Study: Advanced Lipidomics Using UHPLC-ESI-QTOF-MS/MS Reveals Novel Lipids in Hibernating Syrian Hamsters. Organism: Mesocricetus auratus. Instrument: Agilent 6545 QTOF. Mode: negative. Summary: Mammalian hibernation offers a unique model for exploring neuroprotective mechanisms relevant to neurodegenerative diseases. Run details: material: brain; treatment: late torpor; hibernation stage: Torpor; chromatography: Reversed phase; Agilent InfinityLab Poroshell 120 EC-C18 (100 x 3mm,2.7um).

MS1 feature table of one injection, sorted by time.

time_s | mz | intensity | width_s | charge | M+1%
357 | 907.533 | 1.2e3 | 5 | 1 | 50
359 | 158.974 | 1.3e3 | 41 | - | -
359 | 306.995 | 8.7e2 | 15 | - | -
360 | 417.333 | 3.1e3 | 5 | 1 | 32
360 | 1103.526 | 1.1e3 | 6 | 1 | 61
360 | 939.520 | 4.3e3 | 5 | 1 | 54
360 | 1021.523 | 2.6e3 | 5 | 1 | 61
360 | 1185.529 | 7.3e2 | 5 | - | -
361 | 793.503 | 1.6e3 | 5 | 1 | 59
361 | 792.529 | 8.9e2 | 5 | - | -
362 | 591.003 | 6.5e2 | 9 | - | -
364 | 439.320 | 1.2e3 | 16 | - | -
365 | 593.019 | 2.4e3 | 190 | - | -
365 | 206.936 | 6.6e2 | 19 | - | -
366 | 170.832 | 1.8e3 | 17 | - | -
366 | 512.989 | 7.7e2 | 17 | - | -
366 | 158.938 | 9.8e2 | 61 | - | -
367 | 449.339 | 7.7e2 | 5 | - | -
367 | 915.598 | 7.7e2 | 5 | 1 | 76
367 | 806.543 | 6.5e2 | 10 | - | -
367 | 965.536 | 2.0e3 | 5 | 1 | 64
367 | 396.315 | 8.1e2 | 10 | - | -
368 | 1047.538 | 1.2e3 | 5 | 1 | 58
368 | 419.301 | 8.3e2 | 16 | - | -
368 | 120.923 | 7.0e2 | 10 | - | -
368 | 819.517 | 1.8e3 | 5 | - | -
369 | 472.278 | 6.7e2 | 21 | - | -
369 | 802.946 | 2.2e3 | 6 | 1 | 21
370 | 1626.869 | 1.9e3 | 5 | 1 | 99
370 | 946.928 | 8.5e2 | 6 | 2 | 74
370 | 126.058 | 8.1e2 | 10 | - | -
370 | 468.282 | 4.1e3 | 9 | - | -
370 | 395.313 | 2.4e3 | 8 | - | -
370 | 1648.852 | 8.5e2 | 6 | 1 | 102
370 | 935.936 | 7.9e2 | 8 | 2 | 83
370 | 820.520 | 7.0e2 | 6 | - | -
371 | 771.931 | 3.1e3 | 6 | 2 | 87
371 | 1566.849 | 2.1e3 | 5 | 1 | 86
371 | 905.925 | 6.7e2 | 7 | 2 | 93
371 | 150.998 | 6.5e2 | 64 | - | -
371 | 801.942 | 4.5e3 | 6 | 2 | 104
371 | 239.066 | 1.2e3 | 41 | - | -
371 | 745.501 | 1.1e3 | 7 | - | -
371 | 499.400 | 8.9e2 | 5 | - | -
371 | 803.447 | 7.3e2 | 6 | - | -
372 | 828.479 | 8.3e2 | 13 | - | -
372 | 769.502 | 3.5e3 | 4 | 1 | 49
372 | 806.496 | 2.3e3 | 12 | 1 | 55
372 | 156.942 | 1.2e3 | 15 | - | -
373 | 851.505 | 7.3e2 | 4 | - | -
374 | 882.527 | 9.9e2 | 13 | - | -
374 | 130.943 | 6.5e2 | 78 | - | -
374 | 1039.925 | 7.6e2 | 123 | 1 | 36
375 | 633.013 | 7.1e2 | 74 | - | -
376 | 313.077 | 1.8e3 | 5 | 1 | 33
376 | 297.046 | 7.2e2 | 5 | - | -
376 | 128.035 | 7.0e2 | 12 | - | -
376 | 223.026 | 4.7e3 | 6 | 1 | 24
376 | 239.060 | 3.0e3 | 5 | 1 | 23
376 | 968.224 | 1.5e3 | 4 | 1 | 77
376 | 165.040 | 1.1e3 | 5 | - | -
376 | 941.203 | 8.4e2 | 6 | 1 | 70
377 | 964.494 | 1.1e3 | 6 | - | -
377 | 916.510 | 1.1e3 | 6 | 1 | 62
377 | 176.949 | 1.0e3 | 51 | - | -
377 | 834.508 | 4.7e3 | 5 | 1 | 63
377 | 116.928 | 2.4e3 | 209 | - | -
377 | 963.492 | 1.5e3 | 6 | 2 | 84
377 | 1034.503 | 7.6e2 | 7 | 1 | 69
378 | 952.500 | 2.4e3 | 6 | 2 | 106
379 | 854.495 | 7.2e2 | 14 | - | -
379 | 282.953 | 7.1e2 | 10 | - | -
380 | 832.512 | 2.1e3 | 15 | 1 | 68
381 | 904.542 | 3.8e3 | 5 | 1 | 46
381 | 287.993 | 7.2e2 | 24 | - | -
381 | 795.518 | 2.4e3 | 6 | 1 | 51
381 | 926.525 | 8.9e2 | 4 | 1 | 52
382 | 986.546 | 1.2e3 | 5 | 1 | 64
382 | 1065.488 | 9.0e2 | 9 | 2 | 105
382 | 1008.529 | 7.9e2 | 6 | 1 | 57
382 | 783.500 | 7.2e2 | 10 | - | -
382 | 942.486 | 3.8e3 | 6 | 2 | 91
382 | 912.574 | 7.6e2 | 6 | - | -
383 | 101.002 | 8.7e2 | 34 | - | -
383 | 1054.498 | 8.0e2 | 8 | 2 | 87
383 | 983.991 | 1.9e3 | 13 | 1 | 19
383 | 983.487 | 8.8e2 | 12 | 1 | 64
383 | 388.998 | 7.5e2 | 38 | - | -
383 | 1024.489 | 7.5e2 | 6 | 2 | 117
384 | 782.496 | 1.4e3 | 16 | - | -
384 | 1013.496 | 1.2e3 | 6 | 2 | 97
385 | 779.591 | 9.0e2 | 6 | 1 | 58
386 | 760.492 | 9.9e2 | 6 | 1 | 55
386 | 157.086 | 7.0e2 | 12 | - | -
388 | 771.517 | 8.9e2 | 7 | 1 | 64
388 | 379.357 | 7.3e2 | 8 | - | -
389 | 699.477 | 9.8e2 | 29 | - | -
389 | 709.941 | 6.7e2 | 47 | - | -
389 | 322.966 | 6.6e2 | 10 | - | -
390 | 809.516 | 6.7e2 | 4 | - | -
391 | 972.496 | 1.3e3 | 5 | 2 | 96
391 | 810.508 | 2.7e3 | 6 | 1 | 46
393 | 102.964 | 1.3e3 | 63 | - | -
393 | 481.425 | 9.4e2 | 31 | - | -
393 | 767.497 | 9.1e2 | 5 | 1 | 49
394 | 871.533 | 1.5e3 | 6 | 1 | 63
395 | 172.830 | 1.4e3 | 31 | - | -
395 | 454.398 | 9.6e2 | 27 | - | -
395 | 848.555 | 2.9e3 | 6 | 1 | 45
395 | 970.551 | 2.2e3 | 5 | 1 | 56
395 | 992.533 | 8.7e2 | 6 | 1 | 55
396 | 910.529 | 9.6e2 | 5 | - | -
396 | 914.542 | 7.7e2 | 5 | 1 | 62
396 | 639.483 | 6.7e2 | 23 | - | -
396 | 168.835 | 1.4e3 | 31 | - | -
397 | 1052.555 | 8.3e2 | 6 | - | -
397 | 180.974 | 1.4e3 | 51 | - | -
399 | 453.394 | 2.2e3 | 37 | - | -
399 | 582.368 | 7.7e2 | 47 | - | -
400 | 736.491 | 1.5e3 | 5 | 1 | 60
401 | 188.960 | 8.8e2 | 26 | - | -
401 | 182.935 | 7.5e2 | 29 | - | -
402 | 435.001 | 6.7e2 | 52 | - | -
402 | 410.966 | 6.5e2 | 25 | - | -
402 | 942.005 | 1.1e3 | 171 | - | -
402 | 874.571 | 9.7e2 | 8 | - | -
403 | 715.973 | 1.8e3 | 172 | - | -
403 | 265.007 | 9.3e2 | 26 | - | -
404 | 793.513 | 1.9e3 | 7 | 1 | 52
404 | 869.553 | 7.6e2 | 5 | - | -
405 | 407.186 | 6.8e2 | 43 | - | -
406 | 786.507 | 2.0e3 | 6 | 1 | 48
406 | 170.967 | 6.9e2 | 22 | - | -
406 | 809.517 | 4.3e3 | 6 | 1 | 41
407 | 824.555 | 4.6e3 | 5 | 1 | 44
407 | 891.519 | 6.8e2 | 5 | - | -
408 | 102.974 | 1.1e3 | 43 | - | -
408 | 859.533 | 7.6e2 | 6 | - | -
408 | 760.493 | 7.2e2 | 7 | 1 | 69
408 | 134.989 | 6.7e2 | 13 | - | -
409 | 403.357 | 7.4e2 | 6 | - | -
410 | 832.560 | 2.2e3 | 7 | 1 | 48
411 | 228.938 | 2.2e3 | 31 | - | -
411 | 885.548 | 1.0e3 | 6 | 1 | 47
411 | 200.892 | 1.0e3 | 22 | - | -
412 | 167.010 | 8.2e2 | 6 | - | -
413 | 843.528 | 6.9e2 | 6 | - | -
413 | 779.522 | 6.8e2 | 7 | 1 | 49
414 | 282.952 | 6.6e2 | 3 | - | -
414 | 282.954 | 6.9e2 | 4 | - | -
415 | 917.536 | 1.4e3 | 8 | - | -
416 | 227.942 | 6.5e2 | 47 | - | -
416 | 999.539 | 9.6e2 | 8 | 1 | 48
416 | 1091.057 | 9.2e2 | 6 | 2 | 111
416 | 850.570 | 8.4e2 | 12 | - | -
417 | 468.281 | 1.6e3 | 7 | - | -
417 | 992.555 | 7.0e2 | 6 | - | -
418 | 918.540 | 8.2e2 | 8 | - | -
418 | 430.983 | 6.6e2 | 38 | - | -
418 | 352.998 | 1.2e3 | 48 | - | -
418 | 1102.048 | 6.9e2 | 8 | 2 | 89
419 | 991.551 | 1.1e3 | 6 | - | -
419 | 858.576 | 1.1e3 | 8 | 1 | 76
420 | 528.962 | 6.8e2 | 31 | - | -
421 | 762.505 | 6.5e2 | 7 | 1 | 64
423 | 809.510 | 3.0e3 | 6 | 1 | 49
423 | 675.021 | 1.3e3 | 60 | - | -
423 | 282.952 | 7.3e2 | 15 | - | -
423 | 721.502 | 1.9e3 | 7 | 1 | 47
423 | 890.563 | 1.2e3 | 6 | 1 | 65
424 | 811.565 | 1.3e3 | 5 | - | -
424 | 551.012 | 1.2e3 | 90 | - | -
425 | 571.468 | 1.9e3 | 7 | 1 | 48
425 | 544.449 | 8.7e2 | 6 | 1 | 56
426 | 169.983 | 8.7e2 | 34 | - | -
427 | 439.320 | 1.4e3 | 45 | - | -
427 | 188.962 | 7.7e2 | 5 | - | -
427 | 861.548 | 3.1e3 | 8 | 1 | 56
428 | 438.323 | 6.6e2 | 34 | - | -
430 | 395.313 | 2.1e3 | 8 | - | -
430 | 1007.588 | 1.0e3 | 7 | 1 | 64
430 | 482.298 | 7.8e2 | 2 | - | -
430 | 834.575 | 7.4e2 | 5 | - | -
430 | 393.317 | 7.0e2 | 9 | - | -
430 | 843.583 | 4.0e3 | 6 | 1 | 49
430 | 117.018 | 9.0e2 | 12 | - | -
430 | 1089.592 | 7.0e2 | 8 | - | -
430 | 394.316 | 6.5e2 | 5 | - | -
431 | 925.586 | 2.2e3 | 7 | 1 | 50
431 | 279.232 | 1.3e3 | 3 | - | -
431 | 460.329 | 1.9e3 | 21 | 1 | 31
431 | 339.247 | 9.7e2 | 13 | - | -
431 | 411.277 | 8.1e2 | 42 | - | -
431 | 530.465 | 7.1e2 | 32 | - | -
432 | 1075.543 | 1.1e3 | 4 | 1 | 43
432 | 403.264 | 9.8e2 | 17 | - | -
432 | 221.154 | 8.1e2 | 18 | - | -
432 | 1025.510 | 8.0e2 | 5 | - | -
432 | 509.000 | 6.5e2 | 8 | - | -
432 | 993.543 | 1.5e3 | 6 | 1 | 49
432 | 512.352 | 1.3e3 | 56 | - | -
432 | 829.520 | 1.2e3 | 8 | 1 | 52
432 | 1295.565 | 7.4e2 | 6 | 1 | 53
432 | 591.004 | 7.4e2 | 6 | - | -
433 | 1131.557 | 3.6e3 | 6 | 1 | 59
433 | 1213.560 | 1.8e3 | 6 | 1 | 64
433 | 889.561 | 1.3e3 | 6 | - | -
433 | 653.498 | 8.5e2 | 52 | - | -
433 | 787.574 | 7.1e2 | 8 | - | -
433 | 943.511 | 6.7e2 | 7 | - | -
433 | 1071.535 | 1.2e3 | 6 | 1 | 68
434 | 911.523 | 7.9e2 | 7 | - | -
434 | 309.172 | 1.1e3 | 34 | - | -
434 | 561.349 | 6.6e2 | 6 | - | -
435 | 821.534 | 2.2e3 | 3 | 1 | 61
435 | 340.203 | 1.7e3 | 9 | - | -
435 | 265.147 | 1.4e3 | 36 | - | -
435 | 124.966 | 1.2e3 | 17 | - | -
435 | 699.478 | 9.5e2 | 16 | - | -
435 | 775.510 | 7.0e2 | 4 | - | -
435 | 559.354 | 6.7e2 | 8 | - | -
435 | 507.354 | 4.2e3 | 7 | 1 | 35
435 | 293.175 | 4.0e3 | 21 | - | -
435 | 319.230 | 2.8e3 | 9 | 1 | 19
435 | 278.186 | 2.0e3 | 7 | - | -
435 | 419.301 | 1.4e3 | 8 | 1 | 31
435 | 846.548 | 1.1e3 | 7 | 1 | 52
435 | 659.466 | 8.5e2 | 3 | - | -
435 | 775.611 | 7.2e2 | 11 | - | -
436 | 820.560 | 3.6e3 | 5 | 1 | 59
436 | 297.152 | 2.6e3 | 9 | 1 | 19
436 | 119.923 | 2.3e3 | 16 | - | -
436 | 393.373 | 1.9e3 | 9 | 1 | 32
436 | 453.352 | 1.8e3 | 6 | - | -
436 | 521.367 | 1.4e3 | 11 | 1 | 53
436 | 810.527 | 1.4e3 | 7 | - | -
436 | 134.894 | 9.8e2 | 11 | - | -
436 | 454.355 | 8.7e2 | 4 | - | -
436 | 533.359 | 7.8e2 | 5 | - | -
436 | 764.544 | 4.1e3 | 7 | 1 | 40
436 | 123.968 | 2.0e3 | 8 | - | -
436 | 523.330 | 1.8e3 | 10 | 1 | 42
436 | 859.519 | 1.1e3 | 13 | - | -
436 | 954.488 | 1.0e3 | 12 | - | -
436 | 1208.467 | 7.3e2 | 8 | 1 | 81
436 | 383.174 | 6.8e2 | 10 | - | -
436 | 897.504 | 6.7e2 | 12 | - | -
436 | 1267.525 | 6.6e2 | 9 | - | -
437 | 1102.518 | 3.6e3 | 10 | 1 | 69
437 | 1184.521 | 2.4e3 | 9 | 1 | 61
437 | 499.357 | 1.4e3 | 9 | 1 | 38
437 | 878.491 | 1.4e3 | 14 | - | -
437 | 236.104 | 7.4e2 | 11 | - | -
437 | 1226.508 | 7.3e2 | 9 | 1 | 67
437 | 452.355 | 7.2e2 | 4 | - | -
437 | 469.299 | 2.2e3 | 55 | - | -
437 | 1044.457 | 1.2e3 | 12 | 1 | 54
437 | 792.289 | 1.0e3 | 8 | 1 | 36
437 | 294.179 | 9.2e2 | 20 | - | -
437 | 710.286 | 9.1e2 | 14 | - | -
437 | 1308.511 | 7.6e2 | 7 | 1 | 63
437 | 1126.461 | 7.5e2 | 11 | 1 | 74
438 | 740.567 | 1.9e3 | 7 | 1 | 55
438 | 1266.523 | 1.1e3 | 10 | - | -
438 | 976.465 | 7.1e2 | 13 | 1 | 51
438 | 493.338 | 7.1e2 | 9 | - | -
438 | 759.498 | 9.8e2 | 14 | - | -
438 | 941.519 | 9.5e2 | 10 | - | -
438 | 814.270 | 8.7e2 | 14 | - | -
438 | 776.542 | 8.3e2 | 8 | 1 | 72
439 | 498.361 | 1.4e3 | 10 | - | -
439 | 896.501 | 1.1e3 | 12 | - | -
439 | 421.297 | 1.1e3 | 39 | - | -
439 | 1060.507 | 7.7e2 | 14 | - | -
439 | 911.563 | 7.7e2 | 9 | - | -
439 | 628.284 | 7.5e2 | 11 | - | -
439 | 418.325 | 6.6e2 | 66 | - | -
439 | 467.410 | 2.5e3 | 34 | 1 | 35
439 | 732.268 | 1.4e3 | 14 | - | -
439 | 942.522 | 1.1e3 | 11 | - | -
439 | 892.486 | 1.1e3 | 14 | 1 | 62
439 | 947.504 | 7.0e2 | 16 | 1 | 56
440 | 940.519 | 2.4e3 | 14 | - | -
440 | 941.488 | 1.0e3 | 14 | - | -
440 | 879.495 | 8.7e2 | 10 | - | -
440 | 568.263 | 8.3e2 | 13 | - | -
440 | 1047.513 | 7.7e2 | 13 | - | -
440 | 916.469 | 7.0e2 | 15 | - | -
440 | 511.349 | 3.6e3 | 221 | - | -
440 | 783.498 | 2.5e3 | 13 | 1 | 34
440 | 922.520 | 1.7e3 | 14 | 1 | 44
440 | 496.362 | 1.4e3 | 12 | - | -
440 | 832.547 | 1.0e3 | 7 | - | -
440 | 914.469 | 9.9e2 | 16 | - | -
440 | 955.492 | 6.6e2 | 13 | - | -
441 | 497.359 | 2.6e3 | 12 | - | -
441 | 529.461 | 1.7e3 | 17 | - | -
441 | 960.494 | 1.2e3 | 14 | - | -
441 | 978.504 | 8.7e2 | 14 | - | -
441 | 1028.503 | 7.6e2 | 14 | 1 | 55
441 | 943.529 | 6.9e2 | 12 | - | -
441 | 864.497 | 2.8e3 | 13 | 1 | 48
441 | 946.501 | 1.5e3 | 14 | - | -
441 | 650.265 | 1.2e3 | 14 | - | -
441 | 1046.510 | 1.1e3 | 15 | - | -
442 | 782.494 | 5.3e3 | 15 | - | -
442 | 964.508 | 2.4e3 | 15 | 1 | 45
442 | 919.505 | 8.9e2 | 16 | - | -
442 | 224.028 | 2.2e3 | 6 | - | -
442 | 149.009 | 1.4e3 | 6 | - | -
442 | 171.138 | 9.0e2 | 13 | - | -
442 | 698.557 | 7.5e2 | 7 | - | -
443 | 313.077 | 3.5e3 | 6 | - | -
443 | 758.577 | 2.6e3 | 6 | 1 | 53
443 | 622.486 | 9.7e2 | 11 | 1 | 57
443 | 487.255 | 7.0e2 | 12 | - | -
443 | 399.269 | 2.0e3 | 282 | - | -
443 | 369.300 | 1.1e3 | 14 | - | -
443 | 213.185 | 1.0e3 | 5 | - | -
443 | 495.441 | 8.4e2 | 22 | - | -
443 | 784.572 | 7.4e2 | 7 | 1 | 44
444 | 861.548 | 2.5e3 | 8 | - | -
444 | 534.487 | 2.2e3 | 6 | 1 | 40
444 | 225.025 | 1.7e3 | 5 | - | -
444 | 648.481 | 1.5e3 | 7 | 1 | 51
444 | 297.046 | 1.4e3 | 6 | - | -
444 | 1043.242 | 8.1e2 | 6 | - | -
444 | 1111.587 | 7.0e2 | 7 | - | -
444 | 946.578 | 4.8e3 | 7 | 1 | 51
444 | 165.040 | 2.8e3 | 7 | - | -
444 | 410.279 | 2.2e3 | 42 | - | -
444 | 110.007 | 1.4e3 | 27 | - | -
444 | 314.078 | 1.3e3 | 5 | - | -
444 | 734.533 | 1.2e3 | 5 | - | -
444 | 394.317 | 9.9e2 | 25 | - | -
444 | 620.503 | 8.4e2 | 8 | 1 | 46
444 | 315.076 | 8.0e2 | 5 | - | -
445 | 1028.580 | 2.0e3 | 7 | 1 | 61
445 | 102.932 | 1.1e3 | 9 | - | -
445 | 570.465 | 1.4e3 | 6 | 1 | 35
445 | 1110.583 | 1.1e3 | 7 | - | -
445 | 1042.242 | 9.0e2 | 6 | - | -
446 | 597.483 | 3.0e3 | 6 | 1 | 45
446 | 773.532 | 2.7e3 | 9 | 1 | 53
446 | 393.317 | 8.4e2 | 26 | - | -
446 | 1044.241 | 7.0e2 | 6 | - | -
446 | 1573.899 | 1.3e3 | 7 | 1 | 52
446 | 867.580 | 6.7e2 | 7 | - | -
447 | 815.957 | 9.2e2 | 8 | 1 | 78
447 | 396.315 | 8.7e2 | 23 | - | -
448 | 1572.897 | 1.5e3 | 7 | - | -
448 | 816.459 | 8.6e2 | 7 | - | -
449 | 111.004 | 2.7e3 | 26 | - | -
450 | 299.258 | 8.8e2 | 58 | - | -
450 | 169.086 | 7.6e2 | 5 | - | -
450 | 955.568 | 1.1e3 | 7 | - | -
450 | 516.300 | 7.4e2 | 16 | - | -
451 | 797.532 | 4.1e3 | 6 | 1 | 47
451 | 787.596 | 2.5e3 | 8 | 1 | 43
451 | 1175.775 | 1.3e3 | 6 | 1 | 84
451 | 1036.567 | 9.2e2 | 8 | 1 | 66
452 | 872.562 | 4.3e3 | 7 | 1 | 43
452 | 954.565 | 1.7e3 | 9 | - | -
452 | 228.938 | 7.9e2 | 14 | - | -
452 | 313.237 | 6.8e2 | 24 | - | -
453 | 972.514 | 8.1e2 | 22 | - | -
453 | 891.515 | 9.2e2 | 15 | - | -
453 | 439.319 | 7.0e2 | 5 | - | -
454 | 808.510 | 3.2e3 | 16 | 1 | 53
455 | 395.313 | 2.9e3 | 44 | - | -
456 | 838.538 | 4.3e3 | 7 | 1 | 51
456 | 920.539 | 8.7e2 | 7 | 1 | 56
456 | 890.590 | 3.1e3 | 9 | 1 | 61
456 | 869.507 | 7.6e2 | 7 | - | -
456 | 160.933 | 7.5e2 | 17 | - | -
457 | 501.415 | 3.3e3 | 7 | 1 | 35
457 | 966.508 | 1.6e3 | 6 | 1 | 46
457 | 638.265 | 1.6e3 | 7 | 1 | 27
457 | 616.284 | 1.1e3 | 7 | - | -
457 | 972.593 | 8.4e2 | 10 | 1 | 68
457 | 468.281 | 3.6e3 | 18 | - | -
457 | 1008.515 | 3.1e3 | 8 | 1 | 70
457 | 1090.518 | 2.2e3 | 7 | 1 | 51
457 | 847.492 | 1.6e3 | 7 | 1 | 57
457 | 928.517 | 1.3e3 | 8 | 1 | 28
457 | 820.465 | 1.1e3 | 8 | - | -
457 | 884.501 | 9.8e2 | 7 | 1 | 54
457 | 1034.508 | 8.5e2 | 9 | - | -
457 | 860.485 | 8.3e2 | 8 | - | -
457 | 1526.021 | 8.3e2 | 5 | 1 | 92
457 | 942.506 | 7.5e2 | 8 | - | -
457 | 908.467 | 7.4e2 | 9 | 1 | 62
458 | 890.512 | 1.7e3 | 17 | - | -
458 | 408.283 | 1.4e3 | 17 | - | -
458 | 866.492 | 1.0e3 | 8 | 1 | 57
458 | 780.289 | 8.6e2 | 6 | - | -
458 | 720.268 | 8.3e2 | 8 | - | -
458 | 1548.002 | 8.1e2 | 5 | 1 | 79
458 | 341.268 | 6.8e2 | 24 | - | -
458 | 1048.509 | 6.4e2 | 11 | 1 | 71
